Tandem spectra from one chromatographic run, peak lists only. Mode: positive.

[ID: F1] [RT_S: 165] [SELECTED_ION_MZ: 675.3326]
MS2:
115.085 | 54 / 155.083 | 67 / 217.120 | 57 /
227.102 | 93 / 230.113 | 51 / 241.130 | 67 /
244.128 | 78 / 310.165 | 53 / 357.171 | 54 /
373.168 | 56 / 546.290 | 81 / 658.301 | 132 /
659.312 | 64 / 675.334 | 1000

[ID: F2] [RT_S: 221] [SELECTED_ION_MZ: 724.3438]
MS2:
183.156 | 80 / 187.108 | 204 / 203.101 | 65 /
229.155 | 1000 / 230.114 | 152 / 230.156 | 141 /
243.135 | 63 / 244.130 | 66 / 269.106 | 82 /
301.139 | 72 / 347.147 | 74 / 360.196 | 113 /
361.192 | 88 / 454.195 | 64

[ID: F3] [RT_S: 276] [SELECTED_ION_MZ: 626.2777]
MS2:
211.124 | 292 / 229.136 | 1000 / 230.140 | 348 /
337.194 | 191 / 342.155 | 242 / 344.156 | 307 /
365.185 | 193 / 383.197 | 712 / 384.194 | 345 /
408.175 | 254 / 409.165 | 244 / 426.197 | 191 /
531.237 | 263 / 562.218 | 333

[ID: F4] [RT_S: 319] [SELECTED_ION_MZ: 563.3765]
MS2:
99.006 | 87 / 121.063 | 76 / 174.038 | 102 /
233.001 | 96 / 245.134 | 79 / 265.035 | 82 /
278.960 | 81 / 328.969 | 79 / 392.965 | 101 /
416.766 | 81 / 451.177 | 79 / 473.008 | 77 /
547.379 | 81 / 563.381 | 1000

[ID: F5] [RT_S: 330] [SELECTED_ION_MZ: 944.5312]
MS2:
141.019 | 244 / 203.179 | 244 / 248.202 | 152 /
301.253 | 150 / 305.083 | 221 / 315.272 | 213 /
318.125 | 159 / 397.216 | 152 / 423.364 | 846 /
424.364 | 329 / 441.371 | 1000 / 442.380 | 148 /
599.388 | 201 / 617.395 | 195

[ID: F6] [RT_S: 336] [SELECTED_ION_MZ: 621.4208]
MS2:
80.949 | 103 / 110.071 | 106 / 147.116 | 92 /
194.080 | 113 / 214.017 | 94 / 309.011 | 124 /
313.018 | 108 / 326.971 | 128 / 424.117 | 104 /
441.435 | 115 / 445.064 | 169 / 485.302 | 99 /
504.883 | 94 / 621.417 | 1000

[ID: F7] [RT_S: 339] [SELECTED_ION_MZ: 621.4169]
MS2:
97.994 | 92 / 105.855 | 86 / 123.117 | 84 /
127.090 | 99 / 176.068 | 86 / 176.142 | 99 /
176.924 | 86 / 246.044 | 102 / 293.066 | 99 /
315.106 | 102 / 353.125 | 96 / 419.196 | 87 /
456.955 | 86 / 621.419 | 1000

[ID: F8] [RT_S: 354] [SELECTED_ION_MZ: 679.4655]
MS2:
136.064 | 117 / 206.931 | 113 / 235.133 | 119 /
376.998 | 119 / 409.997 | 119 / 417.925 | 137 /
419.242 | 153 / 440.755 | 129 / 448.981 | 145 /
468.906 | 121 / 526.291 | 113 / 526.510 | 115 /
533.066 | 119 / 679.461 | 1000

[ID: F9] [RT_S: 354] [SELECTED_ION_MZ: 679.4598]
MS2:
149.007 | 80 / 182.961 | 82 / 250.986 | 85 /
336.070 | 101 / 435.113 | 122 / 454.218 | 116 /
509.331 | 95 / 512.000 | 103 / 526.522 | 109 /
529.051 | 80 / 533.006 | 85 / 550.957 | 88 /
662.982 | 85 / 679.461 | 1000

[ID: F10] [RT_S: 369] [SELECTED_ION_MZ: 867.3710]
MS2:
437.191 | 27 / 438.198 | 25 / 453.169 | 1000 /
454.171 | 275 / 455.168 | 100

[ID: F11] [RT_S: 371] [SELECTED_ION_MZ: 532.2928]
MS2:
119.085 | 188 / 120.084 | 91 / 122.063 | 125 /
149.008 | 106 / 195.006 | 100 / 213.018 | 102 /
227.103 | 102 / 230.070 | 100 / 267.117 | 94 /
269.109 | 94 / 287.974 | 114 / 437.194 | 1000 /
438.197 | 568 / 439.195 | 146

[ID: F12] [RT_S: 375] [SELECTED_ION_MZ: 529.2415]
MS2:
107.082 | 115 / 135.006 | 120 / 172.910 | 141 /
177.022 | 97 / 213.000 | 106 / 303.126 | 99 /
321.138 | 92 / 335.917 | 134 / 394.097 | 99 /
399.360 | 97 / 437.194 | 1000 / 438.195 | 251 /
439.215 | 120 / 450.157 | 106

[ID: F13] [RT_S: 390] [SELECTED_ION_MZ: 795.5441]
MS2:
131.076 | 145 / 136.003 | 137 / 174.012 | 132 /
181.089 | 167 / 223.045 | 124 / 284.104 | 139 /
432.215 | 117 / 544.977 | 152 / 561.039 | 115 /
596.983 | 145 / 622.993 | 126 / 633.546 | 165 /
670.924 | 121 / 795.541 | 1000

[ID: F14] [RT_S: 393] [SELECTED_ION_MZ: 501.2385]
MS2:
132.883 | 125 / 242.896 | 112 / 277.079 | 140 /
286.001 | 114 / 301.178 | 114 / 317.143 | 287 /
335.156 | 731 / 336.158 | 321 / 337.153 | 210 /
353.165 | 1000 / 354.163 | 147 / 355.170 | 136 /
409.190 | 706 / 410.195 | 249

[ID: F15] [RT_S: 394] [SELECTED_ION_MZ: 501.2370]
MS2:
162.042 | 143 / 194.130 | 179 / 280.923 | 154 /
317.142 | 355 / 319.149 | 190 / 334.868 | 163 /
335.154 | 1000 / 336.162 | 249 / 344.032 | 154 /
353.163 | 824 / 354.168 | 219 / 355.170 | 258 /
409.191 | 674 / 410.191 | 145

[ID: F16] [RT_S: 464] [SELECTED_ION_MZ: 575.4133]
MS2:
109.108 | 124 / 170.973 | 134 / 242.298 | 168 /
250.162 | 111 / 283.046 | 129 / 285.066 | 131 /
303.961 | 129 / 320.070 | 134 / 363.844 | 109 /
405.188 | 146 / 461.057 | 111 / 475.298 | 116 /
573.368 | 149 / 575.410 | 1000

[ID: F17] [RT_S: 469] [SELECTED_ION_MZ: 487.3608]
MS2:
56.922 | 99 / 203.069 | 105 / 221.225 | 115 /
249.150 | 113 / 255.104 | 107 / 305.022 | 99 /
312.188 | 115 / 341.019 | 121 / 343.148 | 88 /
344.781 | 148 / 373.244 | 105 / 389.050 | 99 /
485.297 | 148 / 487.364 | 1000

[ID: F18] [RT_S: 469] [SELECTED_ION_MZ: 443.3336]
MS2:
102.093 | 144 / 115.961 | 153 / 118.988 | 125 /
140.077 | 144 / 158.023 | 134 / 165.088 | 129 /
192.039 | 129 / 266.078 | 132 / 271.269 | 134 /
280.963 | 120 / 283.265 | 200 / 327.212 | 132 /
440.466 | 134 / 443.336 | 1000

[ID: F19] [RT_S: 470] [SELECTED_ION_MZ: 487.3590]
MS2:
84.963 | 104 / 93.076 | 131 / 111.043 | 82 /
134.019 | 92 / 158.971 | 90 / 175.036 | 179 /
176.063 | 79 / 178.063 | 87 / 196.870 | 80 /
351.859 | 101 / 357.215 | 80 / 371.168 | 92 /
395.214 | 107 / 487.359 | 1000

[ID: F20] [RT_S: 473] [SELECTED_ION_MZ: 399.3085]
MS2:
80.951 | 134 / 153.052 | 181 / 184.986 | 159 /
224.135 | 127 / 224.156 | 52 / 270.967 | 129 /
285.983 | 116 / 298.317 | 68 / 324.975 | 68 /
328.118 | 77 / 328.702 | 150 / 363.306 | 156 /
399.311 | 1000

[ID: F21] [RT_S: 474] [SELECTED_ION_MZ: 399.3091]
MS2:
164.932 | 112 / 180.098 | 93 / 211.061 | 76 /
235.093 | 85 / 246.949 | 56 / 263.854 | 81 /
281.049 | 107 / 295.071 | 90 / 311.177 | 115 /
354.198 | 59 / 356.191 | 68 / 363.939 | 68 /
399.308 | 1000

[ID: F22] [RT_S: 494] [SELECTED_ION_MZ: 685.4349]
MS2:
139.154 | 95 / 147.086 | 114 / 164.004 | 99 /
164.039 | 102 / 215.120 | 137 / 222.884 | 107 /
243.128 | 89 / 259.171 | 90 / 264.094 | 112 /
315.198 | 97 / 385.189 | 87 / 517.231 | 87 /
523.472 | 90 / 685.441 | 1000

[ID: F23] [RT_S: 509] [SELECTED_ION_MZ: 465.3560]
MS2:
85.065 | 73 / 102.092 | 110 / 103.094 | 80 /
184.951 | 67 / 195.181 | 75 / 210.986 | 71 /
262.188 | 75 / 311.293 | 146 / 353.232 | 151 /
364.008 | 69 / 368.353 | 326 / 381.267 | 77 /
421.745 | 74 / 465.354 | 1000

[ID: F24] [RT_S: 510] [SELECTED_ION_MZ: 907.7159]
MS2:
176.066 | 64 / 240.861 | 60 / 243.296 | 59 /
304.283 | 70 / 353.185 | 64 / 407.192 | 67 /
427.813 | 69 / 462.309 | 64 / 465.356 | 1000 /
465.419 | 85 / 466.359 | 170 / 495.258 | 62 /
607.438 | 72 / 657.318 | 60

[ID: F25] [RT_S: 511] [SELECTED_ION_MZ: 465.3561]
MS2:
89.061 | 38 / 151.094 | 43 / 162.052 | 41 /
164.932 | 38 / 175.031 | 39 / 267.263 | 41 /
311.293 | 135 / 311.330 | 65 / 328.315 | 38 /
328.342 | 68 / 353.228 | 62 / 368.352 | 151 /
418.481 | 47 / 465.356 | 1000

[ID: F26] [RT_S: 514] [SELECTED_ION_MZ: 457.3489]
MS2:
63.016 | 111 / 80.946 | 107 / 91.000 | 117 /
148.074 | 101 / 175.149 | 113 / 179.142 | 146 /
219.175 | 113 / 233.152 | 117 / 247.994 | 91 /
295.229 | 101 / 343.221 | 95 / 378.087 | 115 /
383.689 | 118 / 457.351 | 1000

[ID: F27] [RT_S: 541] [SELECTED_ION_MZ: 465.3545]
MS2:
131.110 | 83 / 145.066 | 121 / 149.991 | 95 /
163.152 | 100 / 189.116 | 87 / 251.128 | 85 /
285.006 | 92 / 287.991 | 83 / 335.203 | 94 /
353.227 | 233 / 383.206 | 95 / 389.211 | 111 /
459.283 | 94 / 465.353 | 1000

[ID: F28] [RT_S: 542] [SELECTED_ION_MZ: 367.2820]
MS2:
139.088 | 653 / 167.073 | 556 / 183.179 | 389 /
184.889 | 736 / 282.688 | 333 / 319.334 | 556 /
322.307 | 903 / 324.325 | 875 / 336.365 | 1000 /
350.325 | 903

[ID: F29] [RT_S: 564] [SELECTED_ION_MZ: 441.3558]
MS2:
97.101 | 122 / 119.087 | 131 / 184.885 | 166 /
201.127 | 122 / 212.238 | 145 / 298.307 | 134 /
315.813 | 141 / 324.656 | 134 / 353.659 | 126 /
399.235 | 201 / 417.290 | 159 / 438.499 | 129 /
439.478 | 169 / 441.355 | 1000

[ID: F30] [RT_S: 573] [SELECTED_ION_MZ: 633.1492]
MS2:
129.108 | 150 / 175.036 | 156 / 223.065 | 186 /
225.063 | 284 / 266.149 | 237 / 284.818 | 169 /
287.008 | 152 / 319.181 | 150 / 319.209 | 147 /
355.071 | 259 / 356.073 | 282 / 358.073 | 173 /
631.395 | 397 / 633.150 | 1000

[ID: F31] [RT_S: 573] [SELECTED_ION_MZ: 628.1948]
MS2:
223.064 | 501 / 224.064 | 183 / 225.042 | 213 /
266.998 | 265 / 281.048 | 199 / 285.010 | 295 /
299.064 | 682 / 308.150 | 206 / 341.022 | 183 /
355.071 | 1000 / 356.071 | 206 / 357.068 | 312 /
371.101 | 522 / 429.083 | 260

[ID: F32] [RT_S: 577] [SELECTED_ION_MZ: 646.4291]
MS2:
159.195 | 139 / 216.097 | 168 / 223.091 | 183 /
234.147 | 265 / 235.166 | 150 / 278.139 | 194 /
280.154 | 203 / 391.202 | 160 / 404.208 | 129 /
446.712 | 150 / 534.309 | 167 / 586.411 | 196 /
587.404 | 136 / 646.427 | 1000

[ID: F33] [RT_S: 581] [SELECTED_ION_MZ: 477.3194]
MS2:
138.910 | 102 / 153.052 | 212 / 202.986 | 93 /
225.184 | 93 / 237.127 | 93 / 243.214 | 115 /
305.168 | 83 / 311.170 | 88 / 311.290 | 82 /
343.133 | 98 / 365.195 | 350 / 366.187 | 93 /
475.288 | 102 / 477.318 | 1000

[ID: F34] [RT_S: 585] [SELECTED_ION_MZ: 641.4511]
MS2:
149.092 | 98 / 235.133 | 132 / 262.144 | 93 /
280.153 | 105 / 298.165 | 122 / 317.193 | 217 /
335.201 | 97 / 357.239 | 86 / 382.285 | 102 /
417.294 | 119 / 469.300 | 137 / 477.319 | 1000 /
478.322 | 270 / 641.445 | 282

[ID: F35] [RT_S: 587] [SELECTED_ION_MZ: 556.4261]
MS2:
190.121 | 371 / 191.121 | 336 / 206.117 | 269 /
209.118 | 341 / 216.100 | 357 / 236.129 | 906 /
254.142 | 365 / 303.157 | 347 / 331.172 | 296 /
388.244 | 441 / 391.284 | 1000 / 392.281 | 385 /
448.266 | 323 / 500.366 | 911

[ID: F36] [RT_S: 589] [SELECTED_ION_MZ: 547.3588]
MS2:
133.091 | 107 / 157.085 | 1000 / 158.089 | 235 /
179.112 | 108 / 190.024 | 107 / 197.121 | 112 /
219.180 | 177 / 301.141 | 150 / 413.265 | 950 /
414.267 | 612 / 436.187 | 102 / 504.300 | 110 /
545.362 | 147 / 547.363 | 117

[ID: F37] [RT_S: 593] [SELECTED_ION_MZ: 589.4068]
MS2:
126.095 | 81 / 133.089 | 83 / 184.891 | 133 /
199.129 | 1000 / 227.127 | 98 / 252.873 | 112 /
286.142 | 171 / 310.313 | 128 / 352.830 | 97 /
413.255 | 180 / 442.400 | 88 / 480.295 | 90 /
552.330 | 83 / 587.554 | 156

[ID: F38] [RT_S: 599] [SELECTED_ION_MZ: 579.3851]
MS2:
44.965 | 94 / 159.024 | 104 / 175.040 | 99 /
176.065 | 102 / 184.886 | 94 / 219.119 | 91 /
315.279 | 107 / 448.003 | 94 / 539.284 | 110 /
576.416 | 162 / 576.905 | 99 / 577.371 | 405 /
577.435 | 118 / 579.384 | 1000

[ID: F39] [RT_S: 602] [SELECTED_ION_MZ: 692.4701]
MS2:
87.049 | 194 / 109.108 | 194 / 149.131 | 183 /
211.085 | 183 / 219.205 | 171 / 511.799 | 178 /
549.491 | 1000 / 550.507 | 359 / 551.498 | 372 /
632.450 | 349 / 633.456 | 178 / 689.524 | 370 /
690.524 | 220 / 692.468 | 837

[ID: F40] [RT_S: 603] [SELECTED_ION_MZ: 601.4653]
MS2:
158.970 | 92 / 162.053 | 164 / 162.909 | 102 /
251.150 | 109 / 310.932 | 115 / 329.034 | 111 /
375.976 | 99 / 398.017 | 93 / 421.284 | 106 /
475.295 | 99 / 598.938 | 97 / 598.977 | 95 /
599.454 | 157 / 601.465 | 1000

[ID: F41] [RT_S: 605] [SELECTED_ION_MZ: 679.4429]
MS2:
221.080 | 233 / 237.075 | 200 / 239.095 | 381 /
257.105 | 138 / 284.811 | 153 / 308.172 | 155 /
418.265 | 140 / 477.317 | 188 / 577.449 | 272 /
607.387 | 247 / 617.411 | 206 / 663.456 | 169 /
677.413 | 967 / 679.442 | 1000

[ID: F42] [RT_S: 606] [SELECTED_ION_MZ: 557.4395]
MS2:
133.105 | 68 / 146.104 | 69 / 157.082 | 103 /
176.068 | 69 / 184.886 | 68 / 230.963 | 77 /
231.093 | 81 / 292.896 | 68 / 388.822 | 69 /
514.368 | 91 / 554.864 | 85 / 555.276 | 69 /
555.367 | 101 / 557.437 | 1000

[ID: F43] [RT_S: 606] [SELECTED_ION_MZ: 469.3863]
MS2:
86.099 | 65 / 116.149 | 50 / 148.035 | 55 /
175.039 | 66 / 184.889 | 47 / 184.983 | 44 /
298.815 | 44 / 397.819 | 52 / 405.376 | 48 /
418.741 | 44 / 423.276 | 47 / 466.364 | 48 /
467.322 | 56 / 469.387 | 1000

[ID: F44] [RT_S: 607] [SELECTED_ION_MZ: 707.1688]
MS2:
226.052 | 158 / 300.065 | 143 / 301.058 | 145 /
343.011 | 189 / 355.074 | 189 / 356.135 | 162 /
357.074 | 196 / 430.093 | 149 / 551.324 | 145 /
607.380 | 160 / 608.391 | 152 / 663.462 | 179 /
705.456 | 151 / 707.168 | 1000

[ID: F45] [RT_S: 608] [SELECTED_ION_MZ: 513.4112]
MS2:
86.095 | 30 / 108.053 | 34 / 112.086 | 32 /
132.104 | 27 / 227.843 | 28 / 274.269 | 28 /
280.220 | 31 / 282.130 | 28 / 308.798 | 32 /
411.261 | 32 / 437.229 | 28 / 469.378 | 31 /
503.243 | 30 / 513.412 | 1000

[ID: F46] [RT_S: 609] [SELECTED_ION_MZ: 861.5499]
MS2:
205.119 | 178 / 415.174 | 675 / 416.180 | 298 /
471.237 | 680 / 527.300 | 1000 / 528.303 | 289 /
563.226 | 371 / 581.240 | 328 / 582.244 | 237 /
619.292 | 332 / 637.288 | 315 / 675.346 | 342 /
676.347 | 391 / 861.556 | 467

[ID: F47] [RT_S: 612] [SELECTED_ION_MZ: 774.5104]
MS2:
219.178 | 102 / 261.162 | 101 / 284.822 | 113 /
316.150 | 110 / 317.153 | 115 / 334.164 | 276 /
352.162 | 138 / 362.787 | 112 / 388.212 | 121 /
408.231 | 144 / 423.265 | 109 / 714.497 | 110 /
772.501 | 153 / 774.514 | 1000

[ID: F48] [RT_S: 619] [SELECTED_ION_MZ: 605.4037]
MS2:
199.973 | 178 / 225.078 | 169 / 321.127 | 187 /
322.051 | 169 / 491.309 | 223 / 493.275 | 275 /
494.282 | 216 / 545.375 | 257 / 546.394 | 209 /
547.400 | 223 / 602.439 | 1000 / 603.407 | 581 /
603.443 | 453 / 605.400 | 885

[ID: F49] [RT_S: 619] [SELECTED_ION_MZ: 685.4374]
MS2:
87.046 | 142 / 157.125 | 189 / 216.100 | 139 /
218.117 | 137 / 251.092 | 172 / 262.146 | 157 /
308.149 | 1000 / 514.306 | 159 / 515.326 | 161 /
516.336 | 207 / 519.358 | 202 / 628.458 | 370 /
683.499 | 200 / 685.440 | 508

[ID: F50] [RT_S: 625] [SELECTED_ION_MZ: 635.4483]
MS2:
87.048 | 166 / 142.946 | 129 / 184.892 | 196 /
190.050 | 159 / 251.825 | 127 / 283.255 | 166 /
285.810 | 127 / 326.206 | 151 / 352.801 | 131 /
363.167 | 131 / 419.236 | 211 / 593.377 | 163 /
633.431 | 729 / 635.454 | 1000

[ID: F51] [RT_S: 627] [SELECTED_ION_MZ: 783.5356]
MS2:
87.046 | 292 / 145.088 | 177 / 200.124 | 1000 /
203.129 | 572 / 204.132 | 254 / 226.954 | 201 /
229.143 | 377 / 258.168 | 296 / 313.204 | 247 /
319.217 | 170 / 663.462 | 179 / 664.461 | 194 /
781.518 | 208 / 783.532 | 258

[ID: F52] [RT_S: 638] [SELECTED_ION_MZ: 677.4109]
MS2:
107.966 | 199 / 139.995 | 199 / 215.027 | 166 /
285.802 | 160 / 312.969 | 166 / 313.310 | 177 /
320.163 | 160 / 335.205 | 177 / 391.255 | 243 /
409.269 | 174 / 470.944 | 160 / 474.844 | 199 /
675.425 | 370 / 677.412 | 1000

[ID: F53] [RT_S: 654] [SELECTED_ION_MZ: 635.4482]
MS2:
157.935 | 78 / 158.964 | 103 / 162.052 | 142 /
179.975 | 76 / 227.879 | 72 / 278.884 | 75 /
314.101 | 76 / 371.170 | 79 / 521.315 | 104 /
522.317 | 93 / 523.322 | 162 / 632.428 | 73 /
633.430 | 602 / 635.450 | 1000

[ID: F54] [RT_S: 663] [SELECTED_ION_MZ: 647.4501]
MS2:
153.033 | 163 / 155.959 | 146 / 184.892 | 169 /
194.055 | 142 / 212.065 | 146 / 229.075 | 289 /
286.143 | 284 / 304.156 | 324 / 378.227 | 190 /
475.302 | 155 / 481.277 | 142 / 535.327 | 148 /
588.428 | 142 / 647.447 | 1000

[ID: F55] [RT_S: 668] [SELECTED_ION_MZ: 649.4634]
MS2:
176.067 | 84 / 185.081 | 87 / 189.129 | 71 /
190.126 | 87 / 211.064 | 76 / 213.076 | 81 /
229.067 | 103 / 286.140 | 165 / 535.332 | 138 /
537.338 | 188 / 587.430 | 112 / 589.437 | 78 /
647.448 | 465 / 649.463 | 1000

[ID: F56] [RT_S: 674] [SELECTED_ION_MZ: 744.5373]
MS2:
128.078 | 53 / 205.083 | 54 / 269.099 | 54 /
273.187 | 65 / 305.171 | 77 / 308.145 | 180 /
345.360 | 58 / 572.388 | 76 / 573.412 | 61 /
632.419 | 83 / 684.522 | 133 / 741.539 | 55 /
742.522 | 141 / 744.538 | 1000

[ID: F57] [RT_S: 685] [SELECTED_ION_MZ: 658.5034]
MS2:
216.923 | 94 / 221.087 | 67 / 225.076 | 161 /
389.283 | 79 / 430.841 | 62 / 432.237 | 76 /
434.252 | 90 / 544.360 | 244 / 545.363 | 119 /
546.373 | 257 / 547.383 | 134 / 602.449 | 62 /
656.488 | 487 / 658.502 | 1000

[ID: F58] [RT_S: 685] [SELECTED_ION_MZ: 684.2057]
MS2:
221.085 | 249 / 223.067 | 305 / 225.047 | 515 /
239.097 | 456 / 281.047 | 254 / 299.060 | 254 /
341.016 | 273 / 355.070 | 751 / 356.073 | 468 /
359.029 | 1000 / 361.032 | 342 / 418.988 | 315 /
429.085 | 298 / 430.087 | 444

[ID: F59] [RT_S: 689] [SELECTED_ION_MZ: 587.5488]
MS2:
90.981 | 176 / 162.095 | 128 / 175.034 | 215 /
176.062 | 150 / 213.116 | 152 / 215.071 | 135 /
216.921 | 213 / 286.835 | 128 / 312.044 | 128 /
343.100 | 139 / 382.969 | 141 / 400.218 | 132 /
519.254 | 130 / 587.550 | 1000

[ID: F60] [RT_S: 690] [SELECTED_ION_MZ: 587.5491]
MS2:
80.951 | 150 / 120.987 | 141 / 132.991 | 157 /
158.965 | 238 / 162.010 | 138 / 176.064 | 136 /
204.062 | 133 / 226.952 | 219 / 354.905 | 136 /
451.990 | 145 / 519.252 | 143 / 548.862 | 183 /
566.371 | 171 / 587.551 | 1000

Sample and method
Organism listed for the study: Homo sapiens
Instrument: maXis
Study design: Clinical bacterial isolates from cystic fibrosis patients were grown on Todd Hewitt agar and profiled by LC-MS. Runs include isolates of several species plus blanks and mixed controls.
Preparation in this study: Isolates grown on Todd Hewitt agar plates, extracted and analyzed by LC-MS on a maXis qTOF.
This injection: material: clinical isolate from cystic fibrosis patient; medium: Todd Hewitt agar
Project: CF Strains Todd Hewitt Agar
